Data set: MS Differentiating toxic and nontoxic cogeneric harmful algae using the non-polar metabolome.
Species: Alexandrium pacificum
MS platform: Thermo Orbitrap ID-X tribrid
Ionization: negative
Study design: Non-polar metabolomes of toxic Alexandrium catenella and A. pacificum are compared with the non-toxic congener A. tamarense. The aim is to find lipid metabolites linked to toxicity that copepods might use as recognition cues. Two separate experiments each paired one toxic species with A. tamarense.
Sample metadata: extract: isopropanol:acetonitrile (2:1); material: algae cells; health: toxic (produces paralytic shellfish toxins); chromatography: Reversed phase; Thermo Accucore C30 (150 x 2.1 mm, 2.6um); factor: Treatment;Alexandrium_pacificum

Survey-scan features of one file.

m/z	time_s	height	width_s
692.664	340	8.8e5	12
819.745	340	6.7e5	14
681.531	340	5.8e5	7
611.489	340	2.8e5	4
733.610	340	2.6e5	6
889.787	340	2.3e5	37
735.687	340	1.4e6	6
835.740	340	3.7e5	23
1022.682	340	3.5e5	7
787.719	340	3.3e5	14
765.698	340	3.0e5	10
821.724	340	2.9e5	8
517.469	340	2.1e5	8
621.619	340	2.0e5	12
551.506	341	1.5e6	10
721.672	341	1.2e6	36
1006.003	341	1.1e6	7
593.487	341	3.7e5	5
877.787	341	2.9e5	15
942.660	341	2.6e5	6
708.578	341	2.6e5	6
989.840	341	2.0e5	10
904.806	341	1.9e5	26
705.677	342	1.3e6	6
691.599	342	4.2e5	4
759.626	342	3.4e5	6
745.578	342	2.7e5	3
173.435	342	2.7e5	11
631.603	342	2.6e5	7
703.661	342	1.2e6	9
515.472	342	8.0e5	5
1247.310	342	6.1e5	4
807.578	342	4.5e5	5
808.582	342	3.9e5	4
635.634	342	3.4e5	8
862.759	342	2.7e5	12
542.491	342	2.6e5	4
975.824	342	2.5e5	12
693.668	342	2.2e5	16
790.738	342	2.2e5	35
691.552	342	2.1e5	4
891.803	342	1.9e5	16
1032.018	342	1.9e5	3
595.542	343	1.1e6	5
751.584	343	3.4e5	4
1135.734	343	2.9e5	4
717.615	343	2.0e5	6
565.405	343	2.0e5	4
777.734	343	1.9e5	6
591.404	343	1.9e5	3
639.477	343	5.4e5	5
821.724	343	2.3e5	12
793.729	343	2.1e5	12
777.600	344	1.4e6	5
767.571	344	3.9e5	4
731.528	344	3.8e5	6
705.512	344	2.9e5	4
695.547	344	3.2e5	8
891.578	345	2.4e5	4
341.004	345	1.9e5	78
848.348	346	5.2e5	4
983.539	346	4.7e5	5
705.579	347	1.5e6	6
691.500	347	2.8e5	4
715.533	347	2.2e5	5
747.614	348	2.0e5	9
778.560	348	3.7e5	4
765.698	348	2.0e5	7
678.529	349	3.2e5	4
988.710	349	2.5e5	5
724.519	349	3.3e5	4
799.582	349	3.3e5	6
719.594	349	2.3e5	4
600.512	349	2.2e5	6
749.605	350	8.4e5	6
804.576	350	8.4e5	6
749.499	351	2.9e5	5
653.584	351	2.8e5	4
681.531	351	2.5e5	5
750.608	352	4.6e5	6
789.565	352	2.7e5	6
723.678	352	1.9e5	10
775.621	352	1.2e6	5
1258.005	352	5.1e5	3
551.517	352	3.2e5	6
635.634	352	2.9e5	6
682.562	353	1.2e6	4
680.515	353	7.1e5	5
997.678	353	2.4e5	6
495.443	353	1.9e5	4
535.511	353	5.5e5	12
838.307	354	1.2e6	6
159.975	354	3.9e5	7
965.529	354	3.3e5	5
672.534	354	2.4e5	4
787.582	354	4.0e5	6
777.600	354	3.5e5	4
830.592	355	9.7e5	5
707.527	355	3.2e5	4
813.598	355	3.0e5	6
1255.701	355	2.6e5	11
708.578	355	2.1e5	6
1382.749	356	2.2e5	6
987.711	356	2.1e5	4
709.562	357	5.0e5	6
1047.694	358	2.6e5	13
986.707	358	2.5e5	6
735.578	360	1.9e5	4
817.656	360	4.6e5	7
647.635	361	1.2e6	6
667.515	361	6.8e5	4
716.552	361	3.2e5	5
785.536	361	2.0e5	6
717.548	362	1.3e6	5
749.605	364	2.2e5	4
719.594	365	1.3e6	4
1147.713	365	2.0e5	7
373.010	365	2.0e5	50
791.616	366	4.6e5	4
681.512	367	7.3e5	5
693.531	368	8.3e5	6
655.496	368	5.7e5	4
883.667	368	3.6e5	5
819.672	368	2.6e5	10
787.582	368	2.0e5	6
726.535	368	1.7e6	4
602.528	368	1.3e6	5
566.551	368	2.1e5	4
670.563	368	2.1e5	4
638.553	368	2.0e5	4
1202.182	368	1.9e5	4
629.547	369	2.7e5	4
898.579	369	2.5e5	4
681.531	369	2.0e5	4
818.592	370	1.6e6	5
745.610	370	2.2e5	4
599.528	370	9.6e5	6
677.545	371	1.5e6	5
626.547	371	3.1e5	5
810.556	371	3.0e5	4
1334.750	371	2.9e5	5
696.578	371	1.5e6	5
707.547	371	2.0e5	4
1396.765	372	2.6e5	3
764.566	372	2.3e5	6
690.568	372	2.0e5	10
933.683	373	5.6e5	6
1335.753	373	2.2e5	6
1073.710	374	3.7e5	12
1321.329	375	5.4e5	4
935.518	375	3.4e5	4
715.646	375	2.1e5	5
695.547	376	4.8e5	4
828.657	376	2.6e5	6
996.676	376	2.7e5	6
692.340	377	3.7e5	5
771.615	377	2.4e5	5
817.656	378	2.2e5	6
987.490	379	8.2e5	4
355.019	379	2.1e5	6
791.616	380	3.5e5	4
749.703	380	9.0e5	6
773.630	380	4.1e5	10
467.448	380	1.9e5	8
757.543	381	8.9e5	4
789.734	381	3.9e5	9
345.104	381	2.0e5	32
813.598	381	2.1e5	5
756.547	381	2.0e5	4
905.818	381	1.9e5	13
605.551	382	7.5e5	7
818.592	382	4.3e5	4
1147.747	383	2.7e5	4
1281.831	383	2.5e5	4
1017.773	383	2.0e5	6
833.652	386	6.9e5	4
815.626	386	3.6e5	4
565.556	386	8.7e5	18
861.792	386	4.8e5	6
299.099	386	4.0e5	35
859.667	386	3.7e5	4
906.786	386	2.2e5	12
808.748	386	2.0e5	17
722.594	387	5.5e5	4
725.499	387	3.4e5	2
1210.005	387	2.6e5	2
1407.878	387	2.5e5	3
665.572	387	2.3e5	8
1003.855	387	2.2e5	18
656.515	387	7.2e5	4
705.640	387	5.2e5	13
806.733	387	5.0e5	15
719.532	387	4.2e5	4
759.687	387	3.1e5	10
651.593	387	2.7e5	21
849.756	387	2.6e5	9
1005.508	387	2.5e5	2
875.677	388	5.6e5	6
833.724	388	4.5e5	8
662.654	388	4.1e5	8
